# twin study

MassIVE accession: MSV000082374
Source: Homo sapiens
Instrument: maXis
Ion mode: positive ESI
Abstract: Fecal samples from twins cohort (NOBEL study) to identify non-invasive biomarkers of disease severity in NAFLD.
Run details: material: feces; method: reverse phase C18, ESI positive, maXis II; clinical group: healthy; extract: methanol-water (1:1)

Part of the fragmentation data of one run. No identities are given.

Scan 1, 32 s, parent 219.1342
(86.095, 35)
(124.082, 5)
(132.102, 100)
(172.099, 7)
(173.095, 5)
(173.128, 96)
(184.098, 7)
(201.123, 24)
(219.135, 78)

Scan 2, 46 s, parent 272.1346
(166.097, 10)
(212.103, 100)
(213.103, 12)
(229.130, 16)
(272.135, 70)

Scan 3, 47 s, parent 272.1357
(96.081, 10)
(97.066, 12)
(106.075, 8)
(110.071, 9)
(118.946, 12)
(123.039, 9)
(123.056, 8)
(129.101, 7)
(141.021, 8)
(156.042, 11)
(157.088, 7)
(158.090, 8)
(166.096, 43)
(187.123, 8)
(192.006, 10)
(212.104, 100)
(213.092, 11)
(229.127, 11)
(233.147, 9)
(244.117, 8)
(245.033, 8)
(272.135, 52)

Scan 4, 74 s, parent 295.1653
(86.095, 100)
(128.078, 11)
(135.119, 11)
(166.088, 15)
(171.067, 11)
(182.082, 61)
(195.086, 11)
(209.120, 11)
(212.975, 11)
(223.102, 11)
(231.116, 12)
(245.054, 18)
(248.131, 15)
(249.155, 11)
(250.050, 12)
(263.141, 14)
(264.116, 14)
(275.259, 11)
(280.059, 12)
(289.780, 12)
(293.138, 21)
(295.166, 88)

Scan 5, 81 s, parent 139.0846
(84.957, 6)
(96.065, 5)
(98.975, 12)
(113.062, 6)
(121.046, 10)
(128.946, 10)
(135.001, 6)
(139.085, 100)

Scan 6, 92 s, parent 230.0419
(102.062, 10)
(114.088, 5)
(130.066, 8)
(136.072, 4)
(151.087, 10)
(163.903, 7)
(170.070, 7)
(174.112, 9)
(180.972, 8)
(187.146, 11)
(205.971, 7)
(206.010, 10)
(206.979, 10)
(210.890, 10)
(230.042, 100)

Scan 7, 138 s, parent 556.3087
(84.041, 5)
(86.096, 12)
(104.052, 5)
(141.102, 13)
(155.117, 18)
(156.108, 7)
(179.074, 6)
(183.111, 6)
(187.105, 6)
(200.138, 32)
(203.150, 5)
(213.085, 9)
(228.136, 29)
(229.141, 10)
(230.114, 100)
(249.110, 5)
(258.119, 5)
(286.109, 7)
(327.202, 23)
(329.182, 6)
(348.171, 5)
(351.101, 6)

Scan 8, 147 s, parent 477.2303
(86.095, 22)
(98.057, 7)
(110.070, 17)
(120.079, 16)
(136.077, 6)
(153.098, 6)
(159.078, 6)
(165.076, 5)
(178.064, 6)
(229.150, 10)
(234.104, 5)
(235.111, 6)
(239.137, 5)
(243.131, 7)
(247.106, 6)
(251.118, 7)
(280.136, 5)
(297.100, 5)
(304.114, 6)
(316.157, 7)
(336.101, 6)
(477.230, 100)

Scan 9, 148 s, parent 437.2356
(83.088, 5)
(84.041, 4)
(84.081, 7)
(86.093, 8)
(110.071, 9)
(126.085, 5)
(129.100, 4)
(131.086, 5)
(136.077, 12)
(157.098, 7)
(159.103, 4)
(185.091, 5)
(228.100, 5)
(242.118, 5)
(296.121, 6)
(302.133, 5)
(313.103, 4)
(316.153, 6)
(374.686, 4)
(431.182, 7)
(434.216, 5)
(437.236, 100)

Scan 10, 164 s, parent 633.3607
(89.057, 12)
(133.085, 22)
(177.113, 7)
(197.109, 8)
(209.107, 7)
(210.112, 8)
(211.123, 16)
(225.138, 7)
(239.151, 6)
(269.126, 19)
(270.133, 12)
(271.142, 8)
(283.142, 12)
(284.149, 15)
(285.160, 17)
(287.145, 7)
(329.146, 7)
(343.163, 80)
(344.173, 100)
(345.175, 21)
(630.327, 21)
(630.827, 6)

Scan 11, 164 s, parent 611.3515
(86.094, 53)
(87.046, 39)
(89.059, 100)
(120.079, 33)
(129.101, 41)
(133.083, 83)
(136.073, 42)
(166.086, 25)
(177.113, 26)
(180.104, 30)
(206.119, 25)
(211.122, 27)
(239.150, 31)
(283.141, 30)
(343.162, 61)
(344.170, 44)
(345.175, 70)
(346.182, 28)
(468.241, 34)
(591.313, 25)
(608.322, 25)
(609.322, 65)

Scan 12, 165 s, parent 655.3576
(89.058, 85)
(112.047, 11)
(120.079, 10)
(131.069, 9)
(133.083, 76)
(175.095, 10)
(177.109, 24)
(189.062, 9)
(199.096, 9)
(217.096, 10)
(221.139, 17)
(239.151, 10)
(251.078, 12)
(277.098, 9)
(331.165, 9)
(437.232, 18)
(481.262, 16)
(630.331, 9)
(652.342, 51)
(652.844, 47)
(653.346, 13)
(655.351, 100)

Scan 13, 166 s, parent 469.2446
(89.058, 18)
(133.087, 10)
(156.076, 31)
(180.100, 13)
(210.113, 13)
(211.121, 17)
(212.118, 24)
(224.119, 13)
(225.133, 14)
(226.134, 10)
(269.130, 13)
(271.143, 12)
(272.139, 23)
(284.140, 18)
(285.158, 27)
(286.156, 28)
(287.156, 10)
(343.165, 15)
(344.165, 100)
(345.171, 67)
(346.172, 16)
(469.245, 89)

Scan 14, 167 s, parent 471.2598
(166.086, 7)
(167.079, 4)
(180.100, 8)
(197.100, 6)
(198.103, 8)
(199.111, 4)
(211.120, 9)
(212.119, 15)
(213.124, 5)
(226.136, 9)
(227.141, 4)
(272.138, 13)
(273.148, 5)
(285.156, 9)
(286.154, 21)
(287.159, 4)
(329.145, 4)
(344.164, 9)
(345.173, 23)
(346.176, 23)
(469.241, 9)
(471.259, 100)

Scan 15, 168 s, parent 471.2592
(126.090, 4)
(166.086, 4)
(167.077, 4)
(180.100, 7)
(197.108, 4)
(198.109, 3)
(210.110, 3)
(211.122, 6)
(212.118, 7)
(213.130, 3)
(214.133, 3)
(225.135, 3)
(226.128, 3)
(271.140, 3)
(272.139, 9)
(285.152, 6)
(286.155, 19)
(329.148, 5)
(344.164, 6)
(345.175, 19)
(346.175, 19)
(471.259, 100)

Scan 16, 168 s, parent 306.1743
(83.083, 60)
(120.079, 12)
(126.089, 100)
(152.069, 31)
(166.085, 15)
(169.103, 11)
(180.098, 55)
(196.085, 12)
(197.104, 28)
(211.122, 28)
(212.130, 17)
(223.128, 13)
(225.136, 16)
(245.129, 15)
(258.114, 12)
(271.149, 12)
(286.158, 11)
(289.151, 16)
(290.143, 18)
(296.186, 11)
(302.165, 14)
(303.181, 15)

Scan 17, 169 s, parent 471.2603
(110.070, 8)
(126.092, 8)
(156.073, 8)
(166.086, 8)
(180.099, 9)
(197.109, 8)
(211.121, 6)
(212.119, 8)
(226.133, 7)
(228.146, 6)
(271.152, 7)
(272.139, 11)
(285.161, 5)
(286.157, 9)
(287.151, 7)
(345.176, 17)
(346.172, 20)
(347.188, 7)
(468.249, 6)
(468.312, 11)
(469.328, 8)
(471.259, 100)

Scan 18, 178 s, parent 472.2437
(83.084, 9)
(168.062, 7)
(180.100, 8)
(184.099, 8)
(197.113, 9)
(213.100, 10)
(213.134, 8)
(214.107, 10)
(227.117, 20)
(269.130, 14)
(270.115, 7)
(286.133, 9)
(287.139, 40)
(288.148, 10)
(302.137, 8)
(329.146, 7)
(330.132, 10)
(345.142, 45)
(346.146, 7)
(347.156, 32)
(348.163, 8)
(472.242, 100)

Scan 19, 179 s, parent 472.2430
(83.083, 13)
(120.079, 24)
(126.091, 14)
(180.103, 21)
(184.120, 20)
(213.105, 11)
(213.132, 15)
(214.112, 18)
(227.120, 11)
(247.119, 11)
(256.093, 21)
(269.125, 18)
(287.136, 37)
(288.144, 11)
(302.135, 14)
(311.149, 13)
(345.142, 35)
(346.138, 12)
(347.148, 21)
(365.177, 17)
(424.264, 11)
(472.243, 100)

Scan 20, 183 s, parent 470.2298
(105.068, 5)
(124.071, 6)
(126.089, 10)
(128.069, 4)
(142.076, 4)
(170.093, 9)
(200.133, 7)
(213.128, 4)
(213.149, 7)
(214.140, 9)
(221.142, 4)
(227.124, 7)
(241.126, 5)
(242.142, 5)
(256.150, 10)
(273.157, 15)
(301.156, 100)
(302.159, 29)
(315.225, 5)
(345.143, 5)
(457.219, 6)
(470.227, 6)

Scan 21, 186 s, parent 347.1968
(180.101, 37)
(183.097, 23)
(211.084, 23)
(213.099, 33)
(216.094, 22)
(217.132, 31)
(227.118, 38)
(241.134, 31)
(243.131, 17)
(243.151, 36)
(245.129, 52)
(246.136, 22)
(247.140, 26)
(257.165, 82)
(258.064, 16)
(258.177, 19)
(283.146, 16)
(287.139, 19)
(301.153, 67)
(314.056, 23)
(332.077, 16)
(347.198, 100)

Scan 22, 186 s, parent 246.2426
(97.983, 6)
(139.108, 7)
(145.062, 8)
(182.038, 8)
(192.017, 7)
(199.181, 7)
(227.196, 10)
(228.237, 10)
(229.052, 6)
(246.244, 100)

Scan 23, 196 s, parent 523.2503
(110.025, 4)
(123.116, 4)
(127.073, 4)
(130.048, 4)
(130.079, 5)
(141.013, 8)
(143.077, 4)
(180.103, 9)
(181.105, 5)
(206.089, 4)
(216.042, 5)
(237.160, 4)
(301.149, 4)
(330.161, 4)
(401.192, 4)
(465.240, 7)
(466.245, 5)
(486.260, 5)
(502.251, 5)
(505.241, 5)
(521.271, 7)
(523.251, 100)

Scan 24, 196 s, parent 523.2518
(125.057, 9)
(132.103, 9)
(145.087, 8)
(159.103, 9)
(167.995, 8)
(207.138, 10)
(231.086, 14)
(237.093, 10)
(257.096, 11)
(299.124, 9)
(307.143, 10)
(312.117, 9)
(379.128, 9)
(431.245, 8)
(442.495, 9)
(457.728, 9)
(465.231, 18)
(469.228, 10)
(470.259, 10)
(505.248, 9)
(521.330, 10)
(523.252, 100)

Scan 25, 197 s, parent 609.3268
(180.099, 18)
(197.106, 8)
(211.116, 10)
(221.092, 13)
(243.112, 8)
(271.147, 8)
(287.139, 10)
(289.152, 16)
(301.153, 11)
(303.142, 14)
(305.149, 19)
(317.144, 25)
(331.164, 43)
(332.170, 10)
(343.157, 8)
(357.142, 7)
(484.141, 9)
(484.242, 96)
(485.241, 20)
(486.260, 28)
(607.315, 10)
(609.331, 100)

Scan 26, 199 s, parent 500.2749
(126.087, 6)
(141.087, 6)
(170.085, 7)
(180.099, 9)
(196.102, 6)
(213.104, 16)
(214.108, 9)
(225.100, 12)
(227.114, 23)
(229.123, 6)
(273.120, 15)
(285.113, 9)
(286.131, 9)
(287.138, 19)
(287.163, 8)
(345.145, 30)
(346.155, 24)
(347.156, 8)
(373.171, 17)
(374.180, 10)
(375.194, 7)
(500.276, 100)

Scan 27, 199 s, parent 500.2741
(126.088, 2)
(180.101, 2)
(213.102, 2)
(213.141, 4)
(227.118, 2)
(241.067, 2)
(241.128, 2)
(271.102, 2)
(273.125, 2)
(287.137, 7)
(303.171, 3)
(329.149, 2)
(330.135, 2)
(345.142, 11)
(346.152, 6)
(347.155, 8)
(348.160, 2)
(373.172, 7)
(374.177, 3)
(412.217, 3)
(472.238, 3)
(500.274, 100)

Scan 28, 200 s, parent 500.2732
(83.083, 3)
(132.078, 2)
(180.102, 8)
(182.094, 5)
(198.117, 3)
(213.098, 3)
(227.120, 3)
(255.116, 3)
(273.124, 4)
(287.132, 6)
(288.146, 5)
(302.137, 3)
(345.142, 19)
(346.152, 12)
(347.158, 6)
(348.164, 4)
(373.173, 9)
(374.179, 4)
(375.185, 3)
(472.238, 6)
(498.246, 5)
(500.273, 100)

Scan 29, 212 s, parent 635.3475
(180.102, 18)
(209.110, 12)
(211.117, 12)
(226.109, 12)
(255.107, 14)
(269.130, 10)
(299.133, 28)
(301.152, 37)
(318.157, 11)
(331.166, 12)
(333.180, 15)
(345.144, 10)
(346.188, 35)
(347.189, 16)
(348.214, 21)
(405.205, 12)
(406.211, 18)
(464.216, 26)
(465.220, 24)
(466.235, 14)
(589.301, 100)
(590.305, 29)

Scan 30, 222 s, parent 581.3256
(95.084, 4)
(121.064, 5)
(134.068, 4)
(136.069, 5)
(173.062, 4)
(185.042, 4)
(185.080, 4)
(248.118, 4)
(257.116, 4)
(323.083, 4)
(323.115, 6)
(390.659, 4)
(449.199, 4)
(491.289, 5)
(523.319, 14)
(524.326, 6)
(530.747, 4)
(549.722, 4)
(563.322, 27)
(564.327, 9)
(579.308, 8)
(581.327, 100)

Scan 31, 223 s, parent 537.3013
(84.083, 8)
(141.012, 8)
(146.094, 6)
(169.056, 6)
(190.124, 9)
(215.070, 8)
(247.163, 7)
(271.079, 6)
(288.195, 6)
(289.151, 6)
(299.128, 7)
(311.161, 6)
(315.668, 8)
(321.125, 6)
(345.158, 6)
(375.140, 5)
(479.300, 20)
(519.285, 14)
(520.282, 9)
(526.716, 6)
(535.307, 6)
(537.304, 100)

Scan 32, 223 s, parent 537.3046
(92.047, 10)
(119.074, 6)
(123.112, 9)
(130.093, 8)
(177.113, 13)
(195.968, 7)
(210.890, 7)
(220.081, 10)
(227.103, 8)
(230.103, 8)
(246.070, 6)
(272.047, 8)
(279.035, 9)
(309.234, 9)
(327.097, 8)
(328.152, 9)
(368.118, 9)
(410.303, 9)
(413.149, 7)
(466.277, 7)
(535.722, 7)
(537.304, 100)

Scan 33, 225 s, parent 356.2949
(109.101, 24)
(135.118, 18)
(145.091, 13)
(148.121, 11)
(149.130, 28)
(159.116, 25)
(161.131, 23)
(173.132, 19)
(185.130, 22)
(199.146, 16)
(201.167, 14)
(215.177, 26)
(220.169, 18)
(227.181, 12)
(229.033, 14)
(241.195, 12)
(243.222, 16)
(264.225, 12)
(292.228, 30)
(294.217, 12)
(296.163, 12)
(356.296, 100)

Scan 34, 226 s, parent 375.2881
(92.050, 14)
(93.068, 14)
(97.061, 26)
(105.068, 25)
(109.095, 20)
(137.094, 16)
(139.105, 14)
(147.115, 32)
(153.090, 17)
(161.130, 19)
(169.097, 14)
(195.134, 31)
(200.088, 14)
(225.165, 25)
(255.206, 16)
(275.189, 16)
(279.209, 25)
(339.269, 35)
(355.252, 15)
(356.291, 58)
(357.277, 100)
(358.284, 32)

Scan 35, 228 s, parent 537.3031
(85.062, 4)
(94.070, 4)
(124.043, 4)
(131.112, 4)
(145.083, 4)
(158.020, 5)
(159.100, 4)
(199.100, 4)
(215.099, 4)
(222.091, 4)
(227.052, 4)
(290.082, 4)
(360.829, 6)
(367.658, 4)
(435.191, 7)
(468.292, 5)
(479.296, 5)
(505.351, 4)
(519.269, 5)
(522.336, 4)
(535.289, 10)
(537.302, 100)

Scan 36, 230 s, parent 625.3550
(87.052, 4)
(115.056, 4)
(141.013, 4)
(151.115, 4)
(170.057, 4)
(182.972, 4)
(190.976, 4)
(197.104, 4)
(198.132, 4)
(248.118, 5)
(315.085, 5)
(316.241, 4)
(345.155, 4)
(382.243, 7)
(395.666, 4)
(523.238, 6)
(567.348, 14)
(607.347, 9)
(608.356, 6)
(622.020, 6)
(623.336, 6)
(625.355, 100)

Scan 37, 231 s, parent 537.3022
(103.041, 7)
(116.064, 9)
(149.150, 8)
(170.082, 7)
(177.129, 7)
(203.095, 9)
(218.074, 7)
(285.144, 6)
(288.142, 9)
(336.223, 6)
(347.192, 7)
(359.144, 7)
(373.175, 6)
(396.156, 8)
(403.277, 10)
(411.202, 8)
(498.570, 6)
(508.295, 7)
(510.295, 8)
(517.632, 8)
(535.296, 22)
(537.305, 100)

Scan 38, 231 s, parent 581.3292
(123.041, 3)
(126.049, 3)
(184.102, 3)
(185.043, 5)
(186.073, 4)
(202.051, 4)
(213.066, 6)
(302.245, 4)
(312.121, 4)
(321.123, 3)
(343.197, 4)
(381.211, 4)
(421.213, 5)
(479.230, 6)
(480.219, 4)
(521.312, 6)
(523.328, 6)
(524.328, 4)
(563.324, 12)
(579.229, 4)
(579.314, 32)
(581.328, 100)

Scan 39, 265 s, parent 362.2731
(101.058, 10)
(105.067, 12)
(115.075, 10)
(118.031, 12)
(135.044, 10)
(152.072, 33)
(196.957, 8)
(199.059, 9)
(225.201, 11)
(228.227, 8)
(260.246, 9)
(277.105, 10)
(280.260, 9)
(298.232, 9)
(298.275, 100)
(298.699, 11)
(299.280, 20)
(320.367, 10)
(329.281, 8)
(340.167, 15)
(344.267, 22)
(347.230, 9)

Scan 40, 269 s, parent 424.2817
(137.097, 4)
(165.094, 5)
(175.146, 4)
(186.095, 4)
(213.156, 4)
(225.233, 4)
(233.161, 3)
(252.268, 35)
(253.203, 5)
(253.270, 10)
(270.280, 14)
(282.307, 5)
(289.254, 5)
(302.073, 4)
(350.250, 4)
(369.165, 5)
(381.246, 5)
(382.244, 4)
(406.275, 10)
(407.310, 3)
(410.354, 4)
(424.284, 100)

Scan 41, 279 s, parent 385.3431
(81.072, 10)
(84.065, 12)
(84.079, 81)
(91.050, 4)
(109.105, 6)
(127.113, 5)
(129.103, 9)
(130.086, 18)
(147.114, 24)
(149.140, 4)
(172.116, 6)
(188.076, 5)
(203.147, 4)
(260.074, 4)
(313.099, 4)
(320.207, 4)
(322.314, 32)
(323.316, 14)
(367.355, 4)
(373.134, 4)
(383.280, 4)
(385.345, 100)

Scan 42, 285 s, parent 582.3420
(81.067, 4)
(82.069, 5)
(95.085, 5)
(133.101, 4)
(134.056, 8)
(134.112, 5)
(145.045, 5)
(146.100, 4)
(162.054, 100)
(163.059, 16)
(163.143, 5)
(189.163, 4)
(190.052, 24)
(191.056, 4)
(208.061, 90)
(209.064, 12)
(223.185, 5)
(339.274, 5)
(357.283, 14)
(358.280, 6)
(565.165, 5)
(579.267, 5)

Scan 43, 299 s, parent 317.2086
(93.067, 3)
(97.987, 3)
(109.099, 5)
(111.079, 3)
(145.099, 3)
(161.099, 3)
(170.080, 3)
(173.029, 4)
(185.135, 3)
(247.164, 6)
(256.153, 5)
(263.238, 4)
(265.161, 6)
(274.168, 5)
(282.186, 3)
(297.252, 4)
(303.684, 4)
(306.197, 4)
(306.684, 3)
(315.182, 3)
(315.702, 4)
(317.210, 100)

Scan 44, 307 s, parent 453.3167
(101.056, 13)
(106.047, 18)
(121.102, 8)
(141.000, 12)
(172.100, 9)
(175.145, 8)
(188.102, 13)
(189.120, 8)
(199.154, 9)
(201.165, 10)
(209.125, 9)
(213.159, 14)
(262.163, 14)
(275.198, 14)
(280.306, 7)
(295.228, 13)
(315.221, 14)
(323.171, 8)
(357.278, 22)
(415.245, 9)
(434.260, 7)
(453.311, 100)

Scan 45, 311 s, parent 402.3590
(79.052, 5)
(95.082, 8)
(96.087, 7)
(113.093, 5)
(124.045, 4)
(137.141, 5)
(139.081, 6)
(143.106, 4)
(150.141, 5)
(159.085, 7)
(217.200, 5)
(219.144, 5)
(229.203, 7)
(257.235, 5)
(258.104, 5)
(265.249, 4)
(283.266, 100)
(284.269, 39)
(383.835, 5)
(385.348, 6)
(400.333, 4)
(402.360, 82)

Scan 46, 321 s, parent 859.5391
(85.104, 1)
(122.151, 1)
(199.095, 2)
(243.118, 4)
(259.109, 2)
(287.147, 1)
(331.212, 1)
(391.197, 1)
(419.224, 1)
(435.222, 1)
(464.269, 1)
(479.249, 1)
(507.278, 1)
(523.267, 2)
(611.324, 1)
(773.432, 6)
(774.437, 5)
(775.440, 2)
(787.420, 1)
(855.600, 4)
(856.602, 1)
(859.541, 100)

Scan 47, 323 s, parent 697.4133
(170.052, 1)
(199.096, 1)
(213.076, 1)
(213.111, 1)
(243.114, 1)
(257.103, 1)
(276.083, 1)
(301.128, 1)
(315.179, 1)
(323.262, 1)
(331.185, 1)
(345.148, 2)
(361.155, 1)
(433.206, 2)
(449.201, 1)
(553.306, 2)
(572.276, 1)
(611.303, 5)
(625.319, 2)
(639.405, 11)
(640.415, 3)
(697.414, 100)

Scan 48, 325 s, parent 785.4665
(126.022, 1)
(141.013, 1)
(155.066, 1)
(169.050, 1)
(216.093, 1)
(227.124, 1)
(243.122, 1)
(317.123, 1)
(345.147, 2)
(433.201, 2)
(435.216, 1)
(472.351, 1)
(521.254, 1)
(641.338, 1)
(653.393, 2)
(699.358, 2)
(700.363, 2)
(727.461, 12)
(728.469, 2)
(729.472, 1)
(782.512, 1)
(785.463, 100)

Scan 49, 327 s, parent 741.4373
(141.013, 1)
(155.066, 1)
(171.061, 1)
(199.093, 1)
(215.086, 1)
(229.065, 1)
(232.054, 1)
(271.156, 1)
(273.095, 1)
(301.126, 1)
(301.157, 1)
(339.278, 1)
(389.178, 1)
(493.224, 1)
(597.315, 1)
(609.358, 1)
(655.327, 2)
(683.432, 13)
(684.436, 3)
(685.451, 1)
(737.479, 2)
(741.438, 100)

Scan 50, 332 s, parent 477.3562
(133.090, 6)
(165.088, 100)
(166.093, 13)
(307.263, 8)
(398.281, 4)
(416.343, 4)
(475.309, 17)
(475.800, 11)

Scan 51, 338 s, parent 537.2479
(147.039, 4)
(319.089, 4)
(373.149, 8)
(374.149, 7)
(386.153, 7)
(388.180, 5)
(389.173, 8)
(390.184, 4)
(402.183, 7)
(403.189, 14)
(404.208, 12)
(405.204, 20)
(406.218, 6)
(417.208, 6)
(418.201, 5)
(419.220, 17)
(463.207, 6)
(465.232, 5)
(477.241, 6)
(478.236, 33)
(479.249, 12)
(537.252, 100)

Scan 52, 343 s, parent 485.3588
(105.068, 2)
(109.099, 2)
(139.064, 2)
(155.106, 2)
(165.094, 2)
(166.102, 3)
(169.101, 2)
(186.061, 2)
(205.156, 3)
(239.055, 2)
(255.117, 3)
(313.254, 2)
(319.223, 2)
(322.253, 2)
(322.280, 2)
(337.298, 2)
(400.190, 2)
(405.260, 2)
(464.358, 2)
(482.284, 2)
(483.343, 3)
(485.362, 100)

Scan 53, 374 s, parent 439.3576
(109.099, 9)
(119.085, 9)
(121.099, 15)
(123.115, 7)
(149.131, 16)
(150.132, 8)
(163.148, 13)
(189.160, 9)
(191.178, 100)
(192.185, 12)
(203.177, 68)
(204.183, 8)
(205.119, 9)
(205.194, 44)
(231.177, 7)
(235.168, 14)
(247.168, 15)
(248.175, 9)
(249.185, 56)
(250.189, 9)
(393.351, 20)
(439.359, 69)

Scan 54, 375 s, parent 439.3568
(95.084, 12)
(107.084, 8)
(119.084, 13)
(121.100, 15)
(133.100, 7)
(149.133, 11)
(161.133, 8)
(189.163, 30)
(191.179, 100)
(192.182, 11)
(203.179, 68)
(204.180, 9)
(205.195, 40)
(206.198, 16)
(217.194, 10)
(235.167, 12)
(247.167, 19)
(249.185, 49)
(250.183, 9)
(261.183, 11)
(393.351, 15)
(439.359, 60)

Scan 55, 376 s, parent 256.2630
(83.088, 10)
(88.076, 6)
(93.075, 6)
(97.062, 8)
(97.102, 6)
(115.111, 10)
(116.111, 7)
(121.084, 9)
(121.110, 10)
(125.095, 7)
(135.122, 18)
(165.083, 8)
(174.003, 10)
(181.155, 6)
(187.188, 7)
(219.208, 13)
(231.905, 7)
(256.264, 100)

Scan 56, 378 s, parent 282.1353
(193.070, 8)
(208.102, 5)
(222.119, 17)
(229.118, 25)
(231.125, 6)
(234.112, 5)
(241.122, 21)
(242.130, 15)
(243.120, 14)
(250.125, 6)
(252.124, 100)
(253.130, 9)
(264.127, 20)
(265.129, 5)
(282.137, 62)

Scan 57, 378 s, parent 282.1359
(85.034, 5)
(88.106, 5)
(108.091, 5)
(187.076, 5)
(208.101, 5)
(215.106, 9)
(216.110, 6)
(217.870, 5)
(222.119, 16)
(223.117, 14)
(229.120, 6)
(231.118, 9)
(231.894, 5)
(241.126, 27)
(242.126, 6)
(243.084, 7)
(243.121, 15)
(252.123, 100)
(253.127, 14)
(259.135, 13)
(264.127, 31)
(282.138, 31)

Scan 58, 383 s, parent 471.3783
(95.083, 3)
(117.062, 3)
(162.902, 3)
(163.150, 3)
(165.126, 3)
(171.115, 2)
(172.086, 3)
(181.091, 3)
(218.106, 2)
(237.180, 4)
(252.120, 2)
(268.974, 3)
(319.188, 3)
(331.209, 3)
(363.175, 2)
(381.175, 2)
(390.344, 3)
(394.743, 3)
(414.350, 2)
(454.338, 2)
(469.418, 3)
(471.378, 100)

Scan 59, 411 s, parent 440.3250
(95.083, 2)
(107.052, 3)
(119.084, 3)
(121.063, 2)
(127.981, 2)
(132.992, 3)
(135.080, 2)
(155.084, 2)
(158.033, 4)
(165.090, 2)
(191.983, 2)
(214.141, 2)
(230.172, 4)
(305.281, 4)
(308.300, 2)
(351.196, 2)
(369.185, 2)
(399.335, 2)
(401.156, 2)
(437.509, 2)
(438.440, 2)
(440.326, 100)

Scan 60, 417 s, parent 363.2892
(89.053, 4)
(97.063, 3)
(163.110, 3)
(164.150, 2)
(192.870, 2)
(209.132, 2)
(212.022, 3)
(215.024, 3)
(218.149, 3)
(230.204, 3)
(264.213, 4)
(291.219, 3)
(299.199, 2)
(307.249, 3)
(308.015, 2)
(322.140, 2)
(344.828, 3)
(348.185, 2)
(359.150, 2)
(361.198, 3)
(361.289, 8)
(363.290, 100)

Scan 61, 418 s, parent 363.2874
(113.060, 2)
(155.071, 3)
(169.085, 2)
(180.053, 2)
(209.150, 2)
(213.089, 1)
(213.107, 3)
(251.201, 2)
(300.187, 3)
(305.186, 3)
(334.009, 3)
(345.780, 2)
(347.256, 2)
(349.390, 2)
(359.653, 2)
(361.025, 3)
(361.169, 3)
(363.286, 100)

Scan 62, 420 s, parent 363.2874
(149.092, 7)
(152.069, 8)
(236.878, 6)
(291.243, 6)
(361.188, 6)
(363.289, 100)

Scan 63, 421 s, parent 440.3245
(95.046, 9)
(135.114, 12)
(149.089, 10)
(151.156, 8)
(153.992, 12)
(159.115, 9)
(174.079, 12)
(200.106, 8)
(205.128, 15)
(210.918, 10)
(217.193, 14)
(231.069, 9)
(233.048, 10)
(246.121, 11)
(279.089, 10)
(291.236, 10)
(305.282, 10)
(311.206, 12)
(322.802, 11)
(422.163, 13)
(437.297, 16)
(440.324, 100)
